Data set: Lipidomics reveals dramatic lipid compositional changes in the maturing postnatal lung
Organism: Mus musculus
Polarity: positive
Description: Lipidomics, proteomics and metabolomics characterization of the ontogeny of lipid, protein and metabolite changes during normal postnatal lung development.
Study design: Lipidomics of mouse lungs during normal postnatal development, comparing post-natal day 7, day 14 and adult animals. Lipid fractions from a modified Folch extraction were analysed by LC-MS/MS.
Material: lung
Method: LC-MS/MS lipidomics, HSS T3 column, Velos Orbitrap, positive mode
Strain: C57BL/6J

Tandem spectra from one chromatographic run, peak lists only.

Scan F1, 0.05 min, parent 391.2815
113.0357 = 31, 148.9670 = 100, 166.9153 = 18, 261.0191 = 19, 279.0738 = 86, 373.1512 = 5

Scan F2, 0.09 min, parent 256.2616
109.0493 = 4, 116.0583 = 15, 130.0495 = 8, 139.1247 = 10, 141.1406 = 9, 150.0825 = 4, 172.0716 = 4, 196.1174 = 11, 197.1596 = 19, 200.1943 = 10, 202.0864 = 5, 210.1830 = 11, 214.1176 = 6, 215.2199 = 9, 215.8856 = 4, 220.2440 = 8, 221.2337 = 13, 238.1913 = 100, 239.1483 = 26, 240.1997 = 12

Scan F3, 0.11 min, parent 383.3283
135.1747 = 6, 137.1096 = 8, 147.0041 = 6, 149.1195 = 12, 159.1489 = 9, 161.1337 = 9, 163.0888 = 43, 175.1847 = 6, 177.2072 = 13, 191.1397 = 14, 239.1036 = 11, 245.0889 = 10, 247.2040 = 84, 248.1365 = 11, 253.1468 = 6, 257.2296 = 16, 261.2149 = 8, 271.2445 = 8, 273.1758 = 7, 283.2820 = 8, 285.2274 = 7, 299.2248 = 9, 301.2823 = 7, 321.0299 = 6, 327.2400 = 8, 347.3008 = 7, 365.2708 = 100, 366.1445 = 20

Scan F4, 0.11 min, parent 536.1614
149.0439 = 45, 167.0544 = 18, 221.0828 = 9, 223.0623 = 9, 225.0411 = 4, 239.0933 = 6, 281.0493 = 51, 299.0598 = 100, 326.9626 = 4, 341.0161 = 6, 344.9742 = 24, 359.0259 = 16, 415.0341 = 39

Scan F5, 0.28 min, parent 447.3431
99.0853 = 13, 141.1655 = 67, 149.0502 = 12, 289.0343 = 90, 289.8122 = 4, 307.1514 = 22, 366.7573 = 4, 387.1777 = 4, 389.0409 = 3, 429.2351 = 4, 430.0123 = 7, 431.0458 = 100

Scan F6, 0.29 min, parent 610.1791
149.0437 = 15, 167.0543 = 5, 221.0826 = 23, 239.0929 = 18, 281.0487 = 12, 285.0075 = 34, 299.0594 = 22, 344.9735 = 6, 355.0672 = 100, 400.9813 = 9, 415.0345 = 8, 418.9914 = 8

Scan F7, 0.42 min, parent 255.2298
85.1222 = 4, 109.0638 = 5, 121.1325 = 8, 135.0844 = 5, 143.1802 = 4, 186.1992 = 4, 191.0364 = 3, 196.1028 = 4, 199.1547 = 4, 210.9274 = 7, 213.7804 = 11, 219.1835 = 33, 237.1296 = 100, 238.1689 = 9, 239.1482 = 4

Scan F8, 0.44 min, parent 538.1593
100.9443 = 4, 149.0436 = 54, 150.0431 = 7, 151.0402 = 14, 163.7956 = 4, 167.0538 = 18, 169.0511 = 5, 221.0830 = 11, 223.0648 = 10, 225.0558 = 6, 239.0928 = 8, 256.3149 = 4, 281.0484 = 51, 282.0486 = 20, 283.0452 = 59, 299.0593 = 83, 300.0599 = 40, 301.0569 = 100, 343.0130 = 10, 344.9733 = 8, 346.9703 = 15, 359.0248 = 6, 360.0261 = 7, 361.0239 = 19, 415.0338 = 11, 416.0325 = 15, 417.0309 = 92, 505.1004 = 18

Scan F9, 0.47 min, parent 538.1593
280.9929 = 12, 282.0448 = 4, 282.9488 = 10, 505.1514 = 38, 519.8928 = 4, 521.0482 = 100

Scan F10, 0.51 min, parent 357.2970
115.0647 = 57, 133.0302 = 12, 209.0331 = 4, 221.2766 = 4, 227.1538 = 15, 245.1146 = 100, 247.1634 = 3, 255.1323 = 3, 257.1074 = 4, 265.1859 = 10, 268.2006 = 4, 268.9483 = 8, 297.7331 = 6, 299.1291 = 5, 311.2125 = 3, 315.7007 = 15, 316.7314 = 6, 323.1109 = 4, 325.1678 = 4, 338.9436 = 49, 339.9142 = 29

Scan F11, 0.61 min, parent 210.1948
138.0274 = 100, 138.9107 = 4, 149.8551 = 4, 153.1569 = 22, 168.0879 = 8, 177.0613 = 5, 182.1508 = 4, 192.1278 = 11, 193.0820 = 8

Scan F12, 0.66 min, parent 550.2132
220.9710 = 27, 237.2370 = 4, 239.1843 = 4, 295.0516 = 21, 369.1448 = 37, 420.1345 = 4, 443.1050 = 30, 483.4435 = 4, 487.7967 = 4, 489.9602 = 4, 517.1617 = 3, 532.1667 = 14, 533.2263 = 100

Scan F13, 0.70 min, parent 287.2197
128.9365 = 7, 161.1142 = 6, 177.0511 = 100, 178.1169 = 9, 185.1830 = 7, 187.0909 = 3, 189.1022 = 5, 199.1097 = 5, 205.1061 = 10, 208.2641 = 4, 209.1115 = 4, 212.9023 = 5, 214.1908 = 4, 215.2162 = 8, 222.9081 = 7, 226.2037 = 8, 227.1183 = 19, 228.9465 = 8, 230.1552 = 3, 241.1851 = 10, 242.2094 = 6, 242.9604 = 3, 243.9323 = 4, 245.1281 = 14, 252.2985 = 11, 269.1667 = 41, 270.1361 = 34

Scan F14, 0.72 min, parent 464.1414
241.1055 = 3, 375.1808 = 4, 391.1405 = 3, 400.4730 = 7, 401.3120 = 6, 404.4426 = 5, 419.3653 = 24, 446.3399 = 24, 447.0843 = 100, 447.9555 = 9

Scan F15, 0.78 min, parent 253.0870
138.0819 = 8, 141.0690 = 3, 163.1685 = 4, 181.0673 = 5, 193.2312 = 9, 196.0994 = 19, 197.1063 = 6, 207.1304 = 3, 209.1579 = 4, 217.1632 = 12, 235.0972 = 100, 236.0783 = 15

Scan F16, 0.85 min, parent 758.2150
184.1271 = 11, 221.0641 = 7, 280.9745 = 65, 295.0953 = 8, 299.0609 = 8, 354.9366 = 11, 429.0762 = 68, 503.1002 = 100, 545.4078 = 4, 671.1028 = 6, 701.1403 = 8, 710.8319 = 3, 714.3877 = 10, 722.5913 = 12, 740.0103 = 8, 740.8713 = 8

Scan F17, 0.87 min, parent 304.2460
74.1073 = 4, 88.0520 = 7, 155.0631 = 13, 197.0940 = 11, 203.0589 = 11, 206.2120 = 13, 223.0113 = 13, 232.8045 = 25, 241.2372 = 7, 256.0203 = 37, 258.9607 = 14, 259.9726 = 28, 263.7407 = 9, 274.2505 = 9, 275.0745 = 11, 286.1495 = 56, 287.1718 = 100

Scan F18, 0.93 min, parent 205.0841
94.9728 = 14, 117.0553 = 32, 132.8412 = 6, 135.0876 = 11, 145.0244 = 29, 163.1206 = 48, 164.1392 = 32, 177.1951 = 13, 178.0059 = 14, 187.1374 = 100, 188.1686 = 6, 188.7807 = 4

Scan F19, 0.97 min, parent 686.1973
267.0154 = 3, 268.3322 = 3, 295.0975 = 4, 301.3424 = 3, 341.0866 = 4, 341.9597 = 6, 342.9323 = 10, 355.0786 = 23, 356.0167 = 11, 357.1509 = 9, 371.0184 = 8, 373.0410 = 6, 429.0648 = 64, 430.1290 = 58, 431.0732 = 100, 432.0246 = 10, 509.4232 = 4, 526.7704 = 4, 641.7968 = 4, 644.6276 = 4, 657.5927 = 8, 659.9567 = 5, 660.6753 = 6, 669.2777 = 15

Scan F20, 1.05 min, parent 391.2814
113.0474 = 41, 148.9489 = 100, 166.9741 = 17, 259.7291 = 3, 261.0671 = 26, 279.1578 = 92, 280.0337 = 4, 373.0642 = 6

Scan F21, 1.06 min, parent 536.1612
149.0437 = 46, 167.0541 = 17, 221.0825 = 10, 223.0617 = 9, 225.0404 = 4, 239.0929 = 7, 281.0490 = 48, 299.0594 = 100, 341.0153 = 7, 344.9738 = 23, 359.0255 = 15, 415.0336 = 43

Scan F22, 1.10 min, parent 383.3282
105.0534 = 6, 123.1140 = 5, 151.1839 = 5, 157.1444 = 9, 161.1272 = 5, 163.1257 = 10, 175.1234 = 4, 201.2009 = 6, 203.1057 = 6, 239.2158 = 15, 242.8044 = 6, 247.1591 = 61, 247.8656 = 15, 253.1676 = 5, 257.2088 = 6, 269.2308 = 4, 271.2288 = 9, 278.2396 = 4, 285.2756 = 6, 301.0575 = 7, 323.0620 = 5, 324.2118 = 5, 325.2099 = 5, 340.9780 = 4, 346.6589 = 5, 365.2268 = 100, 366.3241 = 11, 367.6902 = 5

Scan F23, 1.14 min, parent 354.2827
103.1049 = 100, 175.0645 = 82, 205.1198 = 5, 211.1271 = 19, 220.1752 = 3, 238.1035 = 5, 245.8855 = 4, 252.1181 = 4, 255.2602 = 9, 260.1021 = 6, 267.1404 = 19, 278.0976 = 3, 280.1727 = 5, 298.2029 = 4, 309.1547 = 9, 309.8411 = 3, 312.3807 = 11, 313.3709 = 8, 319.2613 = 9, 326.2009 = 4, 336.0833 = 17, 337.1848 = 28, 339.0237 = 3

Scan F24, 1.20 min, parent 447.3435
99.1295 = 17, 141.0263 = 75, 148.9780 = 4, 289.0859 = 100, 307.1425 = 28, 342.9886 = 6, 388.0400 = 4, 401.2836 = 4, 402.1384 = 3, 404.1196 = 4, 406.7268 = 6, 429.1792 = 10, 430.0019 = 5, 430.9987 = 63, 432.0340 = 13

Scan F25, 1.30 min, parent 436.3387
324.9483 = 4, 355.1993 = 4, 376.8832 = 4, 391.2512 = 100, 392.0524 = 3, 418.1729 = 12, 419.0841 = 12

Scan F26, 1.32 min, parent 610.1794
149.0438 = 14, 167.0544 = 5, 221.0827 = 24, 239.0933 = 17, 281.0492 = 12, 285.0079 = 33, 299.0595 = 23, 344.9750 = 5, 355.0674 = 100, 400.9809 = 8, 415.0341 = 10, 418.9918 = 8

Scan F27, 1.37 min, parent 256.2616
86.0814 = 7, 95.0902 = 9, 99.0892 = 12, 138.1747 = 12, 150.0174 = 11, 172.0634 = 8, 179.2019 = 5, 196.1183 = 40, 210.1548 = 7, 211.0117 = 17, 215.9302 = 31, 228.1570 = 14, 228.9871 = 5, 238.0015 = 100, 239.1413 = 75, 240.0094 = 7

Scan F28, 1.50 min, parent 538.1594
149.0436 = 80, 150.0429 = 7, 151.0403 = 19, 167.0544 = 26, 169.0506 = 6, 221.0831 = 8, 223.0628 = 13, 225.0592 = 6, 227.0344 = 4, 241.0894 = 5, 281.0495 = 45, 282.0489 = 19, 283.0462 = 49, 299.0593 = 72, 300.0597 = 41, 301.0567 = 100, 328.9650 = 6, 331.0653 = 4, 343.0103 = 6, 344.9740 = 8, 345.9748 = 11, 346.9711 = 28, 359.0275 = 11, 360.0246 = 7, 361.0232 = 20, 415.0372 = 7, 416.0331 = 6, 417.0314 = 72

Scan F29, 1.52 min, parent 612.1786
149.0438 = 19, 151.0402 = 6, 167.0535 = 5, 185.9865 = 4, 221.0827 = 29, 222.0841 = 7, 223.0789 = 10, 239.0934 = 18, 281.0475 = 12, 283.0474 = 9, 285.0072 = 29, 286.0082 = 18, 287.0042 = 25, 299.0602 = 22, 301.0576 = 14, 325.9333 = 4, 336.9638 = 5, 345.9751 = 5, 355.0671 = 59, 356.0680 = 38, 357.0650 = 100, 361.0279 = 5, 395.3340 = 4, 402.9816 = 12, 417.0363 = 10, 418.9971 = 5, 420.9937 = 14, 565.6995 = 5

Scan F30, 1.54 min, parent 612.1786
221.0544 = 6, 222.9858 = 6, 269.1258 = 5, 280.9922 = 8, 282.9787 = 6, 355.0824 = 56, 356.0370 = 30, 357.0463 = 100, 357.7719 = 3, 372.1559 = 6, 373.0930 = 7, 417.1810 = 4, 531.0500 = 3, 551.9908 = 3, 567.7902 = 3, 579.0769 = 6, 593.7448 = 3, 594.5090 = 4, 595.1490 = 5

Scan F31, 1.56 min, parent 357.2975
115.0112 = 45, 133.0350 = 27, 213.9467 = 6, 227.0971 = 12, 245.1747 = 100, 252.9863 = 3, 254.0785 = 6, 260.1029 = 3, 265.1992 = 15, 269.0392 = 7, 281.2748 = 4, 283.0885 = 12, 286.8387 = 3, 289.8319 = 5, 297.2479 = 7, 299.0329 = 10, 316.0219 = 13, 316.9495 = 10, 339.0103 = 36, 339.9579 = 24

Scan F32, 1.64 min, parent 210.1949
138.1380 = 100, 139.1105 = 4, 153.1347 = 18, 167.1258 = 4, 168.1743 = 4, 177.2063 = 4, 192.1364 = 8, 193.0451 = 10

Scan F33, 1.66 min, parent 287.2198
67.0782 = 12, 88.0495 = 10, 106.0560 = 11, 128.9023 = 24, 135.0140 = 6, 143.1900 = 5, 147.1118 = 8, 154.0538 = 6, 160.0693 = 6, 168.9607 = 3, 177.1066 = 83, 178.1117 = 7, 189.0919 = 20, 205.0527 = 4, 212.1725 = 5, 222.9612 = 19, 227.2615 = 6, 227.9909 = 12, 233.1637 = 10, 242.0093 = 6, 243.1265 = 13, 243.9668 = 15, 245.1096 = 13, 265.9870 = 8, 269.1985 = 100, 270.1104 = 91, 273.1901 = 16

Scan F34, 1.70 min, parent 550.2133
221.1042 = 28, 295.0720 = 14, 369.1673 = 30, 443.1595 = 20, 483.4649 = 6, 490.9771 = 3, 505.0718 = 8, 517.2429 = 5, 531.4305 = 10, 533.0488 = 100, 533.7341 = 13

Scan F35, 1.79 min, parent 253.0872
109.0653 = 4, 138.1172 = 6, 150.0242 = 3, 175.0559 = 3, 178.1387 = 3, 193.0308 = 6, 195.0375 = 16, 196.1085 = 13, 207.1430 = 5, 210.9957 = 4, 217.1826 = 9, 225.1718 = 4, 235.1154 = 100, 236.2040 = 16

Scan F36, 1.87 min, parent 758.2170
184.0013 = 4, 266.9508 = 7, 281.0161 = 100, 281.8014 = 8, 340.9655 = 28, 355.1235 = 29, 356.0310 = 3, 415.0478 = 5, 429.0556 = 40, 455.2677 = 3, 488.8758 = 4, 503.1324 = 95, 563.2994 = 6, 670.9888 = 4, 673.9424 = 3, 698.5685 = 10, 713.7950 = 5, 732.5260 = 3, 739.7897 = 4, 740.9431 = 11, 741.6824 = 4, 746.8629 = 4

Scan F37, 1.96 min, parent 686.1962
281.1079 = 4, 340.9522 = 10, 341.9255 = 5, 343.0499 = 17, 355.1726 = 10, 355.9761 = 5, 357.0211 = 21, 371.1387 = 11, 373.2120 = 6, 429.0801 = 44, 430.1349 = 33, 431.0373 = 100, 431.6602 = 6, 446.3078 = 6, 447.1549 = 4, 481.3244 = 4, 516.4493 = 8, 559.0481 = 5, 568.2590 = 4, 587.6215 = 5, 606.7818 = 5, 628.6187 = 4, 642.1762 = 14, 643.2389 = 4, 651.5474 = 5, 667.0802 = 10, 667.8376 = 10, 668.5709 = 14

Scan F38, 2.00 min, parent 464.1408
171.1720 = 3, 349.3546 = 3, 365.3348 = 8, 382.8253 = 5, 400.9387 = 5, 401.9609 = 3, 403.1914 = 5, 403.9854 = 7, 419.1662 = 51, 419.8316 = 9, 428.3647 = 4, 430.0315 = 4, 446.4261 = 21, 447.1618 = 100

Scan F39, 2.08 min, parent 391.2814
113.0823 = 37, 148.9323 = 100, 166.9448 = 22, 260.2434 = 5, 261.0625 = 17, 279.0687 = 83, 373.3198 = 6, 374.2069 = 3

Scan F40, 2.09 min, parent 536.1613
149.0438 = 45, 167.0543 = 16, 221.0826 = 10, 223.0619 = 9, 225.0411 = 3, 239.0936 = 6, 281.0493 = 50, 299.0597 = 100, 341.0157 = 7, 344.9742 = 21, 359.0262 = 16, 415.0341 = 42

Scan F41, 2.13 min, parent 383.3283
135.0929 = 7, 151.1153 = 4, 159.0136 = 5, 163.1052 = 17, 175.0883 = 7, 177.1411 = 7, 191.0975 = 9, 197.0982 = 4, 211.1763 = 11, 217.1679 = 6, 239.1246 = 5, 243.1899 = 7, 245.1220 = 5, 247.2700 = 64, 253.1516 = 6, 257.0464 = 6, 267.2638 = 4, 271.3163 = 8, 311.2625 = 4, 323.0010 = 15, 325.2935 = 14, 327.1382 = 4, 337.6634 = 9, 342.0752 = 5, 347.1467 = 7, 355.3438 = 5, 365.3653 = 100, 366.3617 = 6

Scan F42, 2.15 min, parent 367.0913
111.0942 = 8, 123.1070 = 5, 135.0923 = 10, 149.0625 = 7, 173.1872 = 10, 175.0943 = 6, 199.1419 = 5, 205.0990 = 10, 213.1954 = 13, 233.1901 = 13, 241.1768 = 7, 243.2844 = 5, 254.2789 = 4, 257.2648 = 5, 269.1894 = 9, 283.3478 = 5, 298.0424 = 4, 301.3348 = 5, 303.1232 = 5, 308.9505 = 100, 310.1330 = 18, 311.2753 = 6, 321.8763 = 5, 325.3892 = 6, 331.4081 = 6, 340.0535 = 45, 349.2444 = 42, 350.1693 = 25

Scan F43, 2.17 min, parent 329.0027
98.9837 = 100, 174.9908 = 24, 176.9883 = 8, 187.1108 = 9, 252.9958 = 4

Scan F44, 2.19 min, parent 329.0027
174.9105 = 15, 176.8959 = 10, 187.1482 = 14, 216.9788 = 6, 250.9077 = 52, 252.9582 = 100, 254.2812 = 4, 298.7736 = 4, 301.2482 = 4, 302.7498 = 3, 311.1105 = 21, 312.0974 = 9

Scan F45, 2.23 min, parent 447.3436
141.1519 = 58, 148.9158 = 5, 289.0889 = 100, 307.1482 = 40, 321.2122 = 5, 343.0192 = 6, 387.2097 = 5, 401.9440 = 4, 403.1020 = 4, 403.9662 = 3, 404.8712 = 3, 428.9272 = 7, 429.9646 = 9, 431.0769 = 80, 431.9677 = 4

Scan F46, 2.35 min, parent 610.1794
149.0437 = 14, 167.0545 = 6, 221.0825 = 26, 225.0405 = 4, 239.0932 = 16, 281.0492 = 11, 285.0074 = 34, 299.0592 = 22, 344.9746 = 5, 355.0671 = 100, 400.9807 = 10, 415.0329 = 9, 418.9929 = 8

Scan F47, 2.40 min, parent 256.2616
88.0988 = 23, 96.0411 = 8, 111.1408 = 5, 153.0575 = 5, 154.0544 = 12, 166.1751 = 6, 170.0367 = 6, 196.1627 = 27, 200.0899 = 9, 210.1839 = 10, 221.2456 = 10, 223.9879 = 11, 226.0055 = 3, 227.1887 = 11, 238.2722 = 100, 239.2195 = 22

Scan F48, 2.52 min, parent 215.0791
59.0712 = 100, 117.0656 = 32, 120.9275 = 3, 127.0491 = 5, 135.0154 = 4, 155.1378 = 7, 158.0890 = 5, 159.1773 = 12, 169.0011 = 4, 171.0966 = 5, 173.1010 = 3, 173.9073 = 6, 197.0128 = 22, 197.7835 = 4

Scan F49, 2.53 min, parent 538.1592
112.0341 = 4, 149.0439 = 83, 150.0420 = 9, 151.0406 = 21, 167.0538 = 30, 168.0508 = 7, 169.0510 = 9, 171.1333 = 5, 221.0835 = 10, 223.0627 = 11, 225.0580 = 6, 281.0487 = 47, 282.0497 = 19, 283.0459 = 56, 299.0595 = 95, 300.0594 = 44, 301.0572 = 100, 323.3805 = 4, 343.0156 = 9, 344.9731 = 13, 345.9720 = 11, 346.9717 = 34, 359.0250 = 10, 360.0227 = 6, 361.0226 = 26, 415.0300 = 7, 416.0357 = 11, 417.0321 = 82

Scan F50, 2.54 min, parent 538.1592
281.0489 = 10, 281.9817 = 3, 283.0062 = 14, 493.0797 = 3, 504.2230 = 5, 505.0834 = 34, 520.1369 = 10, 521.0807 = 100

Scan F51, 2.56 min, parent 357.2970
113.0613 = 8, 114.9676 = 31, 132.9977 = 22, 163.0468 = 5, 171.2102 = 8, 175.0670 = 10, 187.1039 = 10, 209.0986 = 6, 217.1784 = 8, 227.1428 = 12, 245.1429 = 100, 265.1935 = 20, 268.9863 = 10, 277.1437 = 7, 281.9218 = 8, 294.1397 = 16, 295.0574 = 10, 297.1064 = 10, 297.9314 = 12, 299.0554 = 11, 311.2312 = 11, 312.1224 = 35, 313.0935 = 17, 321.0037 = 5, 329.1241 = 5, 339.1560 = 61, 340.0202 = 19, 341.1885 = 69
